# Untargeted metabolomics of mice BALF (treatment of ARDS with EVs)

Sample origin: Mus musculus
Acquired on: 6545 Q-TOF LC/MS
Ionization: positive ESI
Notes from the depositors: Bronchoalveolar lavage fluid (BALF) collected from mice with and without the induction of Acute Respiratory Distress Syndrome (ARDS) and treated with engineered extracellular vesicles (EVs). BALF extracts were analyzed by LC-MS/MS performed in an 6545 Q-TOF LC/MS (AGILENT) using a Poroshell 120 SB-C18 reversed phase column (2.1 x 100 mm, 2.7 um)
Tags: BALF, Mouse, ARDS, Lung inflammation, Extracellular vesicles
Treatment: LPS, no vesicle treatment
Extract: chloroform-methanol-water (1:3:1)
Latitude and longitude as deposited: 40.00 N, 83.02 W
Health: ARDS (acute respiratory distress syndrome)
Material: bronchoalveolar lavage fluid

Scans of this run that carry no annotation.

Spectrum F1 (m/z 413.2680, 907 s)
(133.0895,14)
(158.9712,10)
(169.0831,12)
(177.0894,9)
(189.0137,9)
(194.0173,8)
(301.1432,23)
(332.9576,8)
(402.1841,9)
(413.2697,100)

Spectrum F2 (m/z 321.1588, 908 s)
(79.0560,20)
(184.9612,13)
(188.1146,18)
(220.8855,17)
(259.0090,12)
(268.9173,17)
(271.0136,17)
(271.1153,4)
(303.2231,26)
(321.1599,100)

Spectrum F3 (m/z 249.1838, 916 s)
(84.9614,92)
(88.9783,56)
(107.0881,51)
(123.0401,45)
(144.9952,66)
(161.0949,98)
(173.0476,100)
(185.0301,51)
(203.0853,45)
(249.1860,92)

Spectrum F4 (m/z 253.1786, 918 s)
(93.0670,34)
(113.0561,36)
(123.0431,19)
(134.9890,48)
(165.0527,31)
(174.9531,49)
(188.9141,100)
(188.9704,49)
(206.9838,49)
(221.1188,45)

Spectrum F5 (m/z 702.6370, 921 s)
(91.0526,4)
(332.3322,100)
(333.3360,86)
(334.3394,10)

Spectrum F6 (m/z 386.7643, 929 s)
(57.0681,9)
(71.0872,5)
(81.0678,5)
(86.0955,7)
(124.9998,9)
(181.0245,5)
(222.0176,7)
(294.1827,7)
(295.1953,100)
(296.1986,17)

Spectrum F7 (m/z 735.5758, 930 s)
(184.0749,100)
(185.0756,13)
(735.5718,10)

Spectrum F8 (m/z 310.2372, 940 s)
(57.0730,3)
(114.0717,11)
(149.0221,20)
(159.1154,5)
(179.0331,14)
(232.9840,12)
(233.0179,1)
(269.0786,8)
(278.0968,3)
(310.2360,100)

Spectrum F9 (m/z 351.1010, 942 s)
(90.9760,100)
(134.1060,41)
(182.9374,40)
(203.1439,24)
(231.0170,19)
(235.1080,42)
(269.1058,39)
(305.2515,37)
(307.1486,30)
(344.1556,22)

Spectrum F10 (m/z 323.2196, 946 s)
(82.9449,4)
(205.0848,3)
(259.0315,3)
(279.1577,6)
(290.9191,1)
(291.1935,9)
(301.7766,1)
(306.6937,6)
(307.7138,6)
(323.2201,100)

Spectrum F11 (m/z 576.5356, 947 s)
(95.0837,3)
(267.1628,3)
(298.1849,3)
(301.1371,2)
(307.1513,2)
(544.1281,3)
(544.9647,3)
(555.6747,4)
(560.3706,3)
(576.5340,100)

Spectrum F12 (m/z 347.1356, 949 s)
(77.0054,5)
(91.0534,11)
(151.0953,6)
(216.9983,100)
(235.0094,30)
(254.2868,4)
(291.0706,23)
(299.3069,4)

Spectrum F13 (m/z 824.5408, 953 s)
(146.9771,1)
(510.9922,1)
(537.2512,1)
(629.4423,2)
(724.9584,3)
(756.5502,4)
(815.0115,1)
(818.4758,2)
(818.5472,1)
(824.5409,100)

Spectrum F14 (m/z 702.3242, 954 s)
(73.0639,20)
(129.1057,17)
(184.0761,37)
(195.1148,30)
(200.1331,18)
(335.1228,14)
(339.2848,16)
(429.0941,21)
(687.0584,19)
(702.3217,100)

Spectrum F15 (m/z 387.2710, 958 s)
(86.0956,12)
(101.0579,4)
(149.0332,4)
(181.0247,4)
(295.1962,100)
(296.1981,11)
(297.2054,4)
(387.2727,55)

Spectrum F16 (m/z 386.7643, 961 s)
(86.0971,17)
(109.1012,3)
(123.1136,3)
(163.0154,4)
(205.0443,3)
(293.1771,4)
(294.1831,7)
(295.1951,100)
(296.1968,21)

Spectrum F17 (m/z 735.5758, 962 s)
(184.0742,100)
(185.0778,14)
(735.5754,10)

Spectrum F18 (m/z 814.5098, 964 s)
(80.0576,6)
(146.9821,25)
(155.0959,7)
(184.0732,100)
(185.0778,13)
(551.5002,6)
(573.4864,25)
(697.4839,13)
(754.5333,8)
(756.5517,66)

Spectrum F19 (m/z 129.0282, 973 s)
(56.9412,18)
(65.9839,9)
(68.9822,22)
(70.0622,12)
(72.9359,7)
(76.9978,18)
(79.0145,11)
(85.0113,7)
(97.0037,100)
(100.9311,10)

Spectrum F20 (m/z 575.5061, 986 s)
(147.0825,2)
(163.1440,2)
(445.3159,5)
(515.3610,3)
(544.0983,2)
(552.7042,1)
(558.9225,1)
(575.5062,100)

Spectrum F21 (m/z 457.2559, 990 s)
(57.0688,7)
(81.0184,76)
(94.0270,23)
(108.0430,12)
(164.1044,8)
(221.1761,100)
(236.1609,27)
(260.0775,7)
(285.1374,35)
(457.2569,32)

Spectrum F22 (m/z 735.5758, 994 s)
(184.0740,100)
(185.0776,17)
(735.5748,10)

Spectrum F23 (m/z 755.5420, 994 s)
(184.0756,1)
(549.4747,1)
(572.4702,2)
(696.4617,1)
(728.5159,1)
(749.7211,2)
(751.9537,1)
(752.5161,1)
(755.5425,100)

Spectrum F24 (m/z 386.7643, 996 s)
(71.0872,4)
(86.0972,16)
(139.0951,4)
(163.0148,9)
(164.0158,5)
(283.2435,4)
(294.1789,11)
(295.1958,100)
(296.2011,11)
(297.1967,4)

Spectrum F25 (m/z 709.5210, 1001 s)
(73.0618,18)
(184.0730,100)
(185.0774,59)
(186.0804,46)
(233.0688,17)
(435.7397,18)
(552.3307,43)
(607.3844,15)
(608.3939,77)
(664.4565,58)

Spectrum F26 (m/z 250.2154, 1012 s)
(59.0313,100)
(59.0669,9)
(134.1036,52)
(143.9117,23)
(174.9150,18)
(250.2115,61)

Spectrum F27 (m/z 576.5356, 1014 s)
(57.0704,3)
(336.3271,1)
(358.2405,2)
(531.2592,2)
(544.2610,2)
(544.9133,3)
(552.8356,2)
(554.1698,4)
(560.8598,2)
(576.5287,100)

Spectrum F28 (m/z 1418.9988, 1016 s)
(145.1501,2)
(754.5310,3)
(755.5506,1)
(756.5532,28)
(757.6727,1)
(833.5891,1)
(1387.7523,2)
(1418.9983,100)

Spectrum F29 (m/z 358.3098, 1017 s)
(60.0809,99)
(90.9761,40)
(113.9741,51)
(177.1625,100)
(181.0259,68)
(276.0143,49)
(310.3513,49)
(323.3318,40)
(340.3615,58)
(358.3046,100)

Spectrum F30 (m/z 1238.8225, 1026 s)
(571.4656,6)
(695.4639,16)
(753.5381,6)
(754.0461,10)
(754.5383,100)
(755.5430,5)

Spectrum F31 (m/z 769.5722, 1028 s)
(86.0949,12)
(133.1001,37)
(149.0969,5)
(153.0911,9)
(171.1036,13)
(184.0724,11)
(189.1112,13)
(195.0022,32)
(285.2905,100)
(286.2946,7)

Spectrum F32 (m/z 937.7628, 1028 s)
(133.1010,30)
(149.0952,6)
(153.0902,4)
(171.1024,10)
(189.1120,4)
(337.1995,7)
(453.4789,100)
(454.4842,13)
(485.2834,5)

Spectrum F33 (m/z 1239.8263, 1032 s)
(533.2628,1)
(754.5292,8)
(755.5431,15)
(755.8085,1)
(756.5526,8)
(978.0051,1)
(996.1835,1)
(996.6987,2)
(1081.5957,1)
(1239.8232,100)

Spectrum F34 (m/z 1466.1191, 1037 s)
(86.0940,4)
(184.0739,76)
(198.0883,3)
(732.5536,35)
(733.5560,4)
(734.5710,35)
(1466.1184,100)

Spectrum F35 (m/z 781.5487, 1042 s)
(598.4889,1)
(728.5156,1)
(728.8077,1)
(734.5598,2)
(748.4950,1)
(754.5306,1)
(755.5339,2)
(757.9979,1)
(772.1484,2)
(781.5474,100)

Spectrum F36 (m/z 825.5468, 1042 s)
(86.0951,9)
(90.9760,6)
(146.9841,13)
(337.2030,5)
(574.4946,9)
(697.4846,7)
(698.4802,10)
(756.5435,6)
(757.5558,50)
(825.5564,100)

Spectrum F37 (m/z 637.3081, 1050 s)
(86.0987,7)
(124.0811,12)
(133.0837,7)
(337.0274,5)
(393.0860,17)
(469.1209,6)
(505.5013,5)
(525.1835,25)
(581.2455,100)
(637.3065,41)

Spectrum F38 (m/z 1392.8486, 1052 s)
(573.4924,1)
(632.7544,2)
(728.5284,3)
(756.5555,9)
(1148.3911,2)
(1150.9246,2)
(1255.2869,1)
(1379.9248,12)
(1380.7607,4)
(1392.8519,100)

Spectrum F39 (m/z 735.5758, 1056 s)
(184.0744,100)
(185.0775,17)
(735.5745,11)

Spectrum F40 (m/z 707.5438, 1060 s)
(184.0742,100)
(185.0785,14)
(707.5375,10)

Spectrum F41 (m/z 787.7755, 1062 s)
(86.0975,4)
(184.0737,92)
(185.0749,5)
(391.3675,96)
(419.3983,100)
(420.4024,5)

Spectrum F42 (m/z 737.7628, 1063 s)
(184.0743,61)
(185.0779,23)
(186.0787,13)
(186.2208,3)
(369.3860,100)

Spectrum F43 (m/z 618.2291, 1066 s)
(177.1373,13)
(203.1772,8)
(313.2734,8)
(373.1700,11)
(439.2307,12)
(478.3260,8)
(502.3237,9)
(503.3294,13)
(575.4988,9)
(618.2300,100)

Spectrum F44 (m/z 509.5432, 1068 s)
(89.0598,10)
(133.0870,13)
(193.1094,5)
(214.2521,3)
(242.2865,14)
(270.3117,4)
(283.1788,5)
(417.9073,3)
(477.1708,2)
(509.5425,100)

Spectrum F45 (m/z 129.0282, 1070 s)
(84.9577,2)
(97.0044,27)
(100.9327,5)
(101.0114,2)
(101.8700,2)
(109.0253,16)
(111.0823,3)
(129.0306,100)

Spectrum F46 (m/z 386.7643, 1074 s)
(86.0984,12)
(222.0172,3)
(295.1961,100)
(296.2001,7)
(323.2235,3)

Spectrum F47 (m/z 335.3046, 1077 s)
(71.0872,16)
(81.0682,13)
(83.0841,13)
(84.9576,13)
(167.1417,19)
(169.9791,12)
(222.0126,13)
(257.0668,18)
(270.9162,10)
(335.3074,100)

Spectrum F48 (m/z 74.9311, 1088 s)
(50.9710,6)
(65.9357,5)
(65.9763,4)
(74.9312,100)

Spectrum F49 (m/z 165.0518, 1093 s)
(56.9417,31)
(68.9806,14)
(84.9603,20)
(86.9535,23)
(88.9699,94)
(100.9307,21)
(103.0144,64)
(117.0306,100)
(132.9023,59)
(133.0262,34)

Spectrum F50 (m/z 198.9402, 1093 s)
(84.9605,100)
(100.9738,23)
(120.9528,18)
(134.9451,26)
(136.9809,22)
(153.0327,16)
(154.9526,21)
(162.9819,15)
(166.9407,23)
(166.9967,20)

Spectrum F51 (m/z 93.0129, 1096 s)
(60.9862,2)
(63.0003,1)
(72.9842,3)
(74.9319,4)
(75.0009,4)
(76.9715,5)
(77.9594,2)
(84.9592,8)
(93.0133,100)

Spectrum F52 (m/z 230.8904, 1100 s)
(69.0710,7)
(84.9602,9)
(143.0026,6)
(198.9078,14)
(198.9403,100)
(198.9839,33)
(199.0220,21)
(214.1351,6)
(216.9564,7)
(230.8915,55)

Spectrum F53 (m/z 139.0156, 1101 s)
(74.9311,11)
(84.9575,12)
(94.9617,6)
(106.9568,100)
(107.0291,38)
(121.0048,15)
(121.0438,11)
(125.0418,15)
(129.9565,5)
(139.0170,73)

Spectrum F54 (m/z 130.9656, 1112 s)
(72.9860,4)
(84.9599,100)
(86.9734,10)
(94.9510,4)
(99.9608,10)
(102.9967,11)
(114.9844,4)
(130.9635,79)

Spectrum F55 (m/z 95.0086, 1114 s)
(76.9970,13)
(92.9917,16)
(95.0089,100)

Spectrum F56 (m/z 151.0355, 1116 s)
(73.0029,13)
(84.9580,9)
(86.9564,27)
(88.9666,12)
(88.9765,11)
(88.9979,24)
(103.0145,100)
(119.0103,33)
(120.9514,12)
(133.0242,54)

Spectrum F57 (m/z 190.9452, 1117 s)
(58.0657,17)
(84.9580,28)
(94.9396,17)
(102.9677,17)
(128.9457,100)
(128.9664,29)
(133.0059,19)
(154.9744,12)
(172.9361,54)
(190.9455,26)

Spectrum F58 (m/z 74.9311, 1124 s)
(58.9598,2)
(63.0011,7)
(65.9776,26)
(66.0108,1)
(74.9313,100)

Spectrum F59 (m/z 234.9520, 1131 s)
(84.9596,16)
(100.9926,18)
(145.0174,23)
(170.9348,27)
(172.9318,18)
(188.9474,43)
(189.0464,23)
(190.9439,12)
(207.8805,12)
(216.9424,100)

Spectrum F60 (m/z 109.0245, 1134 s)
(56.9896,13)
(58.9530,23)
(59.0073,28)
(62.9823,7)
(64.9969,20)
(76.9290,37)
(76.9973,100)
(79.0165,21)
(95.0074,12)
(105.0033,12)
